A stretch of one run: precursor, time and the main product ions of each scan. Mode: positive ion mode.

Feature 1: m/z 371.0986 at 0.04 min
dominant (60-100%): 285.0078. major (25-60%): 355.0676. minor (5-25%): 149.0438, 299.0610.

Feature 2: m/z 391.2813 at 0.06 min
dominant (60-100%): 148.9063, 279.0482. major (25-60%): 113.0180. minor (5-25%): 166.9436, 260.2851, 261.0516, 373.1902.

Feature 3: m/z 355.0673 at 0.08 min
dominant (60-100%): 266.9285. minor (5-25%): 103.0513, 239.1746, 267.9844, 284.8676, 310.3428, 337.2718, 339.0512. trace (0-5%): 255.1120.

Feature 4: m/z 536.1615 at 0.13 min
dominant (60-100%): 299.0596. major (25-60%): 149.0438, 281.0491, 415.0340. minor (5-25%): 167.0544, 221.0826, 223.0618, 341.0154, 344.9741, 359.0258.

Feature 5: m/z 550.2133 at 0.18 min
dominant (60-100%): 221.0825, 225.0409, 239.0930. major (25-60%): 149.0436, 299.0594. minor (5-25%): 167.0540, 281.0496, 295.1011, 355.0672, 369.1192.

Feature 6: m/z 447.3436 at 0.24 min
dominant (60-100%): 289.0183, 431.0157. major (25-60%): 141.0453. minor (5-25%): 148.9901, 307.1449, 387.2946, 429.4746, 432.1977. trace (0-5%): 428.7445.

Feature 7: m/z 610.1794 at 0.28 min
dominant (60-100%): 355.0675. major (25-60%): 285.0077. minor (5-25%): 149.0438, 221.0827, 239.0931, 281.0492, 299.0596, 400.9818, 415.0342, 418.9917.

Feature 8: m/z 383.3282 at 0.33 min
dominant (60-100%): 247.1708, 365.2210. major (25-60%): 163.0929, 366.2166. minor (5-25%): 123.0997, 135.0325, 161.0410, 221.2821, 339.1526, 341.1616.

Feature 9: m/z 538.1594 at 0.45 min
dominant (60-100%): 149.0439, 299.0597, 301.0573, 417.0320. major (25-60%): 167.0542, 281.0493, 283.0463, 300.0595, 346.9712. minor (5-25%): 151.0406.

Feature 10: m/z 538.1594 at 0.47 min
dominant (60-100%): 521.1220. major (25-60%): 505.0620. minor (5-25%): 281.0644, 282.0671, 283.0572, 520.1290.

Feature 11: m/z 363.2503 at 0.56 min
dominant (60-100%): 246.9946. minor (5-25%): 149.0042, 265.0952, 319.3693, 345.2141. trace (0-5%): 245.0058, 261.0272, 305.2801, 315.9310.

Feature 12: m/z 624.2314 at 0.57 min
dominant (60-100%): 221.0827, 225.0409, 239.0931. major (25-60%): 149.0437, 295.1007, 299.0588. minor (5-25%): 167.0528, 281.0493, 355.0669, 369.1194.

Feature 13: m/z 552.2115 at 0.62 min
dominant (60-100%): 535.0549. major (25-60%): 221.0424. minor (5-25%): 222.0933, 223.0291, 296.1097, 297.0679, 370.0479, 371.1787, 444.1419, 445.0316.

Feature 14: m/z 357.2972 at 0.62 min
dominant (60-100%): 287.0045. major (25-60%): 115.0385, 174.8996. minor (5-25%): 114.0091, 115.9639, 123.9324, 134.0047, 285.0084, 291.7488, 351.0952.

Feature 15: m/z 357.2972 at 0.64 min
dominant (60-100%): 245.1282. major (25-60%): 115.0316, 338.9592, 340.0428. minor (5-25%): 133.0666, 227.1186, 265.2849, 268.8737, 315.8138, 321.0700.

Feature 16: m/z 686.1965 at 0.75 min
dominant (60-100%): 431.0761. major (25-60%): 429.0354, 430.1007. minor (5-25%): 343.0815, 355.0793, 356.0686, 357.0279, 447.0902, 653.1616, 668.7964.

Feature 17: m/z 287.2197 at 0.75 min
dominant (60-100%): 177.0664. minor (5-25%): 160.9752, 224.9642. trace (0-5%): 128.9521, 205.0469.

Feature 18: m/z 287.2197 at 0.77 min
dominant (60-100%): 176.9574. major (25-60%): 269.1202. minor (5-25%): 106.1233, 187.1648, 199.1886, 219.1902, 224.9340, 242.1955, 243.0899, 270.1115.

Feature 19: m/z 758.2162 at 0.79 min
dominant (60-100%): 281.0014, 429.0288, 503.1592. major (25-60%): 341.0710. minor (5-25%): 355.0978, 445.3148, 519.0813, 698.7081, 740.6628, 741.2844.

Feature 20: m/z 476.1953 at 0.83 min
dominant (60-100%): 459.0718. minor (5-25%): 221.1295, 369.1899, 413.2250, 416.7310, 443.0980, 458.0612. trace (0-5%): 394.0821, 403.7830, 431.0273.

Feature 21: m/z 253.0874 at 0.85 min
dominant (60-100%): 235.1933. major (25-60%): 236.1454. minor (5-25%): 150.9928, 178.0859, 195.0513, 196.1514, 197.1696, 207.2121, 211.1421, 217.2441.

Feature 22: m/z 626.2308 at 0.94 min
dominant (60-100%): 609.2106. major (25-60%): 221.1512, 295.0598, 297.0297, 370.2162, 444.1285, 608.1240. minor (5-25%): 296.2919, 371.0659, 445.1047.

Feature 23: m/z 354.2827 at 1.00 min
dominant (60-100%): 103.0056, 175.0716. major (25-60%): 266.9764, 337.2844. minor (5-25%): 211.1396, 298.0039, 313.8151, 336.3230.

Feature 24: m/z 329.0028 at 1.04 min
dominant (60-100%): 98.9836. minor (5-25%): 174.9910, 176.9882, 187.1103.

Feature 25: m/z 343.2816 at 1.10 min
dominant (60-100%): 231.1058, 243.0196, 298.9284, 325.1394, 326.1184. major (25-60%): 240.2740, 269.1674, 282.9335, 284.7779, 301.0600.

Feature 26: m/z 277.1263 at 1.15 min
dominant (60-100%): 259.0896. major (25-60%): 203.0583. minor (5-25%): 193.0668, 195.0737, 216.9777, 218.1588, 218.8223, 231.0852, 236.8387, 259.9998.

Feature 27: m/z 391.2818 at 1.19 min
dominant (60-100%): 148.9561, 279.1175. major (25-60%): 113.0885. minor (5-25%): 167.0254, 261.1117.

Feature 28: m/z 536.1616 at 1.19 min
dominant (60-100%): 299.0600. major (25-60%): 149.0440, 281.0495, 415.0344. minor (5-25%): 167.0544, 221.0829, 223.0620, 239.0933, 344.9745, 359.0261.

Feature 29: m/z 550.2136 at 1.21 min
dominant (60-100%): 221.0826, 225.0411, 239.0931. major (25-60%): 149.0438, 299.0595. minor (5-25%): 167.0541, 281.0488, 295.1012, 355.0672, 369.1196.

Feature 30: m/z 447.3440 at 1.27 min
dominant (60-100%): 141.1068, 289.1196, 307.1163, 431.1760. major (25-60%): 429.0941. minor (5-25%): 99.1382, 149.0908, 286.8114, 386.9351, 430.1172.

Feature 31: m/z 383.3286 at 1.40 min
dominant (60-100%): 365.3780. major (25-60%): 247.2304. minor (5-25%): 135.1624, 163.1258, 171.2157, 243.2874, 271.1910, 323.0205, 340.8443, 366.2397.

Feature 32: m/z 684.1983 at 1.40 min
dominant (60-100%): 359.0258. major (25-60%): 149.0440, 221.0828, 225.0410, 285.0081, 341.0158, 355.0679. minor (5-25%): 167.0549, 239.0930, 299.0597.

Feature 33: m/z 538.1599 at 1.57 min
dominant (60-100%): 299.0595, 301.0568. major (25-60%): 149.0438, 281.0492, 283.0466, 300.0607, 346.9713, 417.0325. minor (5-25%): 167.0544, 282.0511.

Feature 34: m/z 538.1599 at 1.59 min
dominant (60-100%): 521.0414. major (25-60%): 504.9961. minor (5-25%): 280.9949, 282.0104, 282.9574.

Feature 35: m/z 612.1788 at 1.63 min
dominant (60-100%): 357.0658. major (25-60%): 221.0826, 285.0075, 299.0594, 355.0675, 356.0681. minor (5-25%): 149.0440, 239.0935, 287.0046, 301.0561.

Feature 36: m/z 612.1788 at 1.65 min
dominant (60-100%): 354.9820, 357.0109. major (25-60%): 356.1022. minor (5-25%): 281.0113, 595.3066. trace (0-5%): 373.0588, 415.7381, 579.1425.

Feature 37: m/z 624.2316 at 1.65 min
dominant (60-100%): 221.0827, 225.0411. major (25-60%): 149.0438, 239.0932, 295.1010, 299.0596. minor (5-25%): 167.0544, 227.0223, 281.0494, 369.1198.

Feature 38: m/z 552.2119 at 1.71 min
dominant (60-100%): 535.1832. major (25-60%): 445.1583, 534.1765. minor (5-25%): 221.0650, 222.1069, 223.0160, 297.0475, 369.1264, 370.2251, 371.1659.

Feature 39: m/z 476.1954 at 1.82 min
dominant (60-100%): 459.1032. minor (5-25%): 369.1605, 413.3028, 431.1974, 443.2131, 457.8557. trace (0-5%): 221.0896.

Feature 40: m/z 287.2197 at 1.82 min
dominant (60-100%): 177.0662. minor (5-25%): 124.9990, 128.9527, 224.9636.

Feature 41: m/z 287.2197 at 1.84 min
dominant (60-100%): 177.0077, 269.1101. minor (5-25%): 171.1634, 227.1856, 228.9567, 230.2065, 244.0251, 251.1480, 270.1297, 270.9300.

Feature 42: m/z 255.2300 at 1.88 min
dominant (60-100%): 237.1828. major (25-60%): 219.1491. minor (5-25%): 155.1029, 171.1646, 182.0669, 195.1730, 199.1703, 222.9631, 227.1067, 238.2977.

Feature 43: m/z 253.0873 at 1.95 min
dominant (60-100%): 235.0767. major (25-60%): 196.1512. minor (5-25%): 138.0629, 169.0851, 195.0243, 197.0180, 209.1045, 210.8971, 217.1954, 236.0839.

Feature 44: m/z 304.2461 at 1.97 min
dominant (60-100%): 287.1312. major (25-60%): 286.0817. minor (5-25%): 178.2029, 206.0184, 232.2435, 233.1187, 245.1017, 246.1491, 263.0874, 264.0961.

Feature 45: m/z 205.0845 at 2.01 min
dominant (60-100%): 187.0732. major (25-60%): 149.1353, 169.2141. minor (5-25%): 115.0601, 135.1020, 143.9283, 145.0206, 161.1816, 163.9340, 188.1234.

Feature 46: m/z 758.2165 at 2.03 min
dominant (60-100%): 280.8965, 503.0406. major (25-60%): 428.9737. minor (5-25%): 340.9577, 415.0540, 503.9644, 573.3002, 576.7072, 741.0607, 749.8157.

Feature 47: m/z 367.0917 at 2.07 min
dominant (60-100%): 309.0647. major (25-60%): 340.0939, 349.2638. minor (5-25%): 177.2047, 187.2227, 219.2430, 283.1533, 323.0367, 326.0248, 331.3695.

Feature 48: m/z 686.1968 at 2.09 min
dominant (60-100%): 431.1516. major (25-60%): 429.0748, 430.2003. minor (5-25%): 268.1097, 341.9733, 342.9931, 354.9952, 357.1071, 652.7802, 668.5852.

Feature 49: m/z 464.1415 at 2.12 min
dominant (60-100%): 447.0455. major (25-60%): 419.1827. minor (5-25%): 137.0814, 394.8680, 420.9411, 422.4320, 438.8564, 445.8997, 447.9750, 453.0314.

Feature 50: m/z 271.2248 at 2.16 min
dominant (60-100%): 253.1870. major (25-60%): 235.1724, 254.3046. minor (5-25%): 187.1348, 197.1987, 207.1825, 208.2296, 210.9304, 211.9779, 227.1785.

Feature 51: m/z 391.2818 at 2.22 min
dominant (60-100%): 148.9383, 279.0974. major (25-60%): 113.1232. minor (5-25%): 167.0508, 261.0609, 373.2307. trace (0-5%): 278.2573.

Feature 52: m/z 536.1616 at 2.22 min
dominant (60-100%): 299.0597. major (25-60%): 149.0438, 281.0491, 415.0342. minor (5-25%): 167.0543, 221.0824, 223.0618, 239.0929, 344.9740, 359.0257.

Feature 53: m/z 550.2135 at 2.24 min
dominant (60-100%): 221.0826, 225.0411, 239.0931. major (25-60%): 149.0437, 299.0599. minor (5-25%): 167.0540, 281.0489, 295.1008, 355.0673, 369.1184.

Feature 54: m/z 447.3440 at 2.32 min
dominant (60-100%): 141.1185, 289.1624, 431.0256. major (25-60%): 307.1603. minor (5-25%): 99.1333, 386.9003, 389.2014, 403.8864, 429.0933, 430.0122.

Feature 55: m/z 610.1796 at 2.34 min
dominant (60-100%): 355.0675. major (25-60%): 285.0077. minor (5-25%): 149.0439, 221.0826, 239.0933, 281.0495, 299.0595, 400.9819, 415.0342, 418.9917.

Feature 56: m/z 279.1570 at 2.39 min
dominant (60-100%): 205.0031. major (25-60%): 261.1624. minor (5-25%): 149.0670, 167.0774, 207.2161, 222.1996, 236.2143, 262.1528. trace (0-5%): 221.0703, 243.1905.

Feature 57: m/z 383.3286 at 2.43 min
dominant (60-100%): 247.2686, 365.2740. major (25-60%): 253.1830, 284.8650. minor (5-25%): 135.0322, 157.0554, 161.1221, 163.0670, 229.2032, 323.2378.

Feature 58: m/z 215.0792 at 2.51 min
dominant (60-100%): 59.0836. major (25-60%): 117.0250, 197.1251. minor (5-25%): 127.0154, 141.1449, 151.9333, 155.0308, 157.1444, 159.1208, 173.9328.

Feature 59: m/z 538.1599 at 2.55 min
dominant (60-100%): 149.0439, 299.0601, 301.0574, 417.0319. major (25-60%): 167.0542, 281.0497, 283.0470, 300.0609, 346.9721. minor (5-25%): 361.0246.

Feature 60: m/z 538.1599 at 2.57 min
dominant (60-100%): 521.1398. major (25-60%): 505.0937. minor (5-25%): 280.9813, 282.9444, 520.3300. trace (0-5%): 282.0591.

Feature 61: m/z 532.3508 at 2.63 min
dominant (60-100%): 375.1694, 431.2314. major (25-60%): 487.2934. trace (0-5%): 319.1068.

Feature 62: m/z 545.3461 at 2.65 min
dominant (60-100%): 500.3866, 527.2008. major (25-60%): 464.3985, 482.3171, 510.3519, 528.2411. minor (5-25%): 360.2804, 373.2513, 388.1748, 502.4539.

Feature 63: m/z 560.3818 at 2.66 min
dominant (60-100%): 403.2892, 515.2178. major (25-60%): 388.2732, 487.3174, 497.2309, 542.3548, 543.3668. minor (5-25%): 431.3059, 435.4255, 479.3845.

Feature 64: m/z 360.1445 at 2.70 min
dominant (60-100%): 203.0070. minor (5-25%): 297.1786, 314.9807, 342.2418, 343.0839.

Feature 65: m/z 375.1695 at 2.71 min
dominant (60-100%): 319.1075. major (25-60%): 263.0453, 375.1703.

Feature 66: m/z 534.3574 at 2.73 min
dominant (60-100%): 489.2754. minor (5-25%): 432.2266, 433.2384, 488.2557, 517.2848.

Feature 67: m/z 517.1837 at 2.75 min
dominant (60-100%): 499.3212. major (25-60%): 360.1957, 363.3217, 454.2887, 471.6838, 472.4094, 500.3358. minor (5-25%): 387.3583, 464.1483, 482.2323.

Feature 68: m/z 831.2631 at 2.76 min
dominant (60-100%): 646.4584, 813.4303. major (25-60%): 769.3350, 814.4739. minor (5-25%): 184.0415, 608.5966, 726.5760, 795.1256, 799.5259, 812.6791.

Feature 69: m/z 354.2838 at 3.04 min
dominant (60-100%): 103.0722, 175.0542. major (25-60%): 337.1744. minor (5-25%): 336.1300.

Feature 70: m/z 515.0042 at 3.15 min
dominant (60-100%): 186.9941. major (25-60%): 104.9918, 268.9965.

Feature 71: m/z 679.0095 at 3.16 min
dominant (60-100%): 268.9966. major (25-60%): 186.9942. minor (5-25%): 104.9918.

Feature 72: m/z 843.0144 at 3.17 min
dominant (60-100%): 678.9662. major (25-60%): 515.0393, 760.9537. minor (5-25%): 597.0575.

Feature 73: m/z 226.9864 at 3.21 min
dominant (60-100%): 144.9015. major (25-60%): 209.0433. minor (5-25%): 63.0426, 167.1195, 169.0089, 191.0991.

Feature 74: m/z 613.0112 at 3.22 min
dominant (60-100%): 514.9055, 531.0027, 568.7764. major (25-60%): 357.1279, 358.0244, 448.8587, 554.8629. minor (5-25%): 355.1110, 356.0467, 433.0078.

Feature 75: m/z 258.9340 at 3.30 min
dominant (60-100%): 94.8881. minor (5-25%): 136.9190, 171.0880, 176.9771, 241.1513.

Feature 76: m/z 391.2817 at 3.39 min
dominant (60-100%): 148.9472, 279.0744. major (25-60%): 113.1015, 261.1743. minor (5-25%): 167.0631, 373.2147.

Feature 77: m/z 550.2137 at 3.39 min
dominant (60-100%): 221.0828, 225.0412, 239.0934. major (25-60%): 149.0439, 299.0600. minor (5-25%): 167.0542, 281.0494, 295.1014, 355.0685, 369.1191.

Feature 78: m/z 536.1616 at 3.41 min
dominant (60-100%): 299.0597. major (25-60%): 149.0438, 281.0491, 415.0340. minor (5-25%): 167.0543, 221.0826, 223.0621, 239.0932, 344.9742, 359.0260.

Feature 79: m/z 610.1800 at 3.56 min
dominant (60-100%): 355.0674. major (25-60%): 221.0828, 285.0077. minor (5-25%): 149.0438, 239.0932, 281.0489, 299.0595, 400.9816, 415.0335, 418.9922.

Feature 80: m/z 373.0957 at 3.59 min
dominant (60-100%): 357.0359. major (25-60%): 328.1379. minor (5-25%): 327.1814, 356.1563. trace (0-5%): 355.2031.

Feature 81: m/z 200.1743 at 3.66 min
dominant (60-100%): 143.0763. major (25-60%): 84.0448, 89.1184, 157.0887. minor (5-25%): 112.0403, 131.1483, 169.0868, 182.2040.

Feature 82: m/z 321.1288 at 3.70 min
dominant (60-100%): 303.1864. major (25-60%): 261.0132, 304.0723. minor (5-25%): 191.1910, 209.1471, 219.0563, 233.1403, 275.2159, 285.2359, 299.7534.

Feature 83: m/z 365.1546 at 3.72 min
dominant (60-100%): 347.3114. major (25-60%): 267.1246, 305.9763, 311.2410, 320.7125, 329.2633. minor (5-25%): 293.1456, 302.0886, 304.9231, 348.1911.

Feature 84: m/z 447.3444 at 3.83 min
dominant (60-100%): 289.0639, 431.1359. major (25-60%): 140.9964, 307.1196. minor (5-25%): 85.1081, 99.1261, 402.9303, 429.2304, 430.3069, 432.1867.

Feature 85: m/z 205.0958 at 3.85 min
dominant (60-100%): 173.0805, 188.1208. minor (5-25%): 122.9581, 125.1393, 134.0847, 142.8651, 145.0097, 149.0619, 163.0421, 169.0658.

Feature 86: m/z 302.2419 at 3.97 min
dominant (60-100%): 212.9905. major (25-60%): 199.1258, 239.1541, 241.1483, 257.0865, 284.2806, 285.1649. minor (5-25%): 242.0717, 267.1335, 270.1413.

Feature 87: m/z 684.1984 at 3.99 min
dominant (60-100%): 359.0256. major (25-60%): 149.0438, 221.0831, 225.0409, 285.0074, 341.0164. minor (5-25%): 167.0543, 239.0932, 299.0596, 355.0659.

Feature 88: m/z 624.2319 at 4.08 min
dominant (60-100%): 221.0827, 225.0410, 239.0932. major (25-60%): 149.0439, 295.1014, 299.0599. minor (5-25%): 167.0548, 281.0496, 313.1113, 369.1179.

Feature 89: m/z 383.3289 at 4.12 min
dominant (60-100%): 247.2245, 365.2804. minor (5-25%): 163.1496, 175.0900, 253.1707, 270.2417, 323.1623, 338.1040, 338.9196, 366.3966.

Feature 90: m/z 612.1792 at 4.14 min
dominant (60-100%): 355.0671, 357.0652. major (25-60%): 149.0434, 221.0829, 285.0073, 287.0048, 299.0597, 356.0683. minor (5-25%): 133.0847, 239.0930.

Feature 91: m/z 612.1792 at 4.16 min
dominant (60-100%): 355.0750, 357.1392. major (25-60%): 356.0472. minor (5-25%): 373.0074, 379.4031, 405.9083, 407.7735, 416.6704, 579.1846, 591.2600.

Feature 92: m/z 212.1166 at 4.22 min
dominant (60-100%): 180.1091. major (25-60%): 113.1402, 154.0695, 194.0807. minor (5-25%): 102.0585, 152.0785, 153.1362, 165.9983, 176.0928, 195.1249.

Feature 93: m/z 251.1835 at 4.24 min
dominant (60-100%): 117.0395, 175.1443, 233.2006. minor (5-25%): 124.1172, 135.1331, 154.1205, 180.0576, 191.1435, 193.1636, 194.2010.

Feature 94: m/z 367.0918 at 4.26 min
dominant (60-100%): 128.9526, 284.8650. major (25-60%): 144.9265, 284.8365. minor (5-25%): 97.1007, 149.1296, 198.1358, 262.2768, 262.3079, 308.7769.

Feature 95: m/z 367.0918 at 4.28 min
dominant (60-100%): 308.9752. major (25-60%): 340.0295, 349.2060. minor (5-25%): 159.0337, 187.2199, 229.1555, 241.2394, 281.9879, 284.9619, 350.0705.

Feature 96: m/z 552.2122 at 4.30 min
dominant (60-100%): 535.1643. major (25-60%): 371.1757, 445.1781. minor (5-25%): 221.0397, 222.1143, 223.1064, 297.0661, 444.3367, 507.9850, 534.3329.

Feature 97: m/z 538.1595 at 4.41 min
dominant (60-100%): 149.0436, 299.0594, 301.0568, 417.0314. major (25-60%): 167.0539, 281.0485, 283.0462, 300.0597, 346.9706. minor (5-25%): 361.0228.

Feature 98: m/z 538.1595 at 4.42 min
dominant (60-100%): 521.1290. major (25-60%): 505.1801. minor (5-25%): 281.0923, 282.9902. trace (0-5%): 282.1049, 520.0653.

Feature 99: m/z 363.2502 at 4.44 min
dominant (60-100%): 247.0285. major (25-60%): 99.0678, 265.1803, 345.2346. minor (5-25%): 148.9957, 167.0607, 300.1285, 303.0566, 319.2296, 349.7636.

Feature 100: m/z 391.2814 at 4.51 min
dominant (60-100%): 148.9482, 279.0815. major (25-60%): 113.0900. minor (5-25%): 167.0789, 261.0998. trace (0-5%): 374.1097.

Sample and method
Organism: Mus musculus
Preparation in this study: Modified Folch chloroform-methanol-water extraction; lipid layer in methanol; nanoUPLC HSS T3 column, 90 min gradient; Velos Orbitrap, HCD and CID, positive mode.
Method: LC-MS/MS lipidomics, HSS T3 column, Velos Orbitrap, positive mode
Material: lung
Strain: C57BL/6J
Project: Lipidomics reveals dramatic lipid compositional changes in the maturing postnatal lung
